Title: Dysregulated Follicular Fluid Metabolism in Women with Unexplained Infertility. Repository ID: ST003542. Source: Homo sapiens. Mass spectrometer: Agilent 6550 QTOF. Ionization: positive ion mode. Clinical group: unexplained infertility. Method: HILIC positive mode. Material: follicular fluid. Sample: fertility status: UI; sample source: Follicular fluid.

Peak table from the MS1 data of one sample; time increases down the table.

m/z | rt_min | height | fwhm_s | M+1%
463.1011 | 5.46 | 3.5e4 | 20 | 22
361.0914 | 5.46 | 3.1e4 | 31 | 24
515.3169 | 5.46 | 2.5e4 | 35 | 36
543.3468 | 5.46 | 2.0e4 | 52 | -
454.1184 | 5.46 | 1.9e4 | 31 | -
675.1712 | 5.46 | 1.6e4 | 27 | -
462.1041 | 5.46 | 1.4e4 | 20 | -
683.1571 | 5.46 | 1.4e4 | 23 | 40
909.5387 | 5.46 | 1.2e4 | 11 | -
793.3753 | 5.46 | 1.0e4 | 27 | -
311.1313 | 5.46 | 1.0e4 | 63 | -
572.3229 | 5.46 | 9.5e3 | 44 | -
821.4068 | 5.46 | 8.9e3 | 27 | -
596.3940 | 5.46 | 8.5e3 | 48 | -
600.3531 | 5.46 | 8.5e3 | 48 | -
682.1598 | 5.46 | 8.4e3 | 15 | -
479.0742 | 5.46 | 8.3e3 | 26 | -
405.0988 | 5.46 | 8.2e3 | 23 | -
121.0381 | 5.46 | 8.1e3 | 88 | -
218.1368 | 5.51 | 1.1e4 | 15 | -
553.2422 | 5.58 | 9.2e3 | 58 | -
427.3022 | 5.66 | 4.0e4 | 18 | -
569.3733 | 5.66 | 1.9e4 | 63 | -
449.2855 | 5.66 | 1.7e4 | 21 | -
243.2267 | 5.66 | 1.7e4 | 21 | -
512.3536 | 5.66 | 1.6e4 | 18 | -
314.2634 | 5.66 | 1.3e4 | 18 | -
200.1852 | 5.66 | 1.3e4 | 18 | -
384.2626 | 5.66 | 1.3e4 | 18 | 38
261.2377 | 5.66 | 1.0e4 | 29 | -
612.4152 | 5.66 | 9.6e3 | 33 | -
591.3603 | 5.66 | 8.9e3 | 21 | -
553.3806 | 5.66 | 8.9e3 | 21 | -
437.2871 | 5.66 | 8.4e3 | 18 | -
332.2740 | 5.66 | 8.3e3 | 29 | -
271.2219 | 5.66 | 7.9e3 | 21 | -
342.2254 | 5.66 | 7.6e3 | 69 | -
443.1465 | 5.73 | 3.6e4 | 21 | 16
531.1988 | 5.73 | 1.7e4 | 17 | -
465.1281 | 5.73 | 1.6e4 | 17 | -
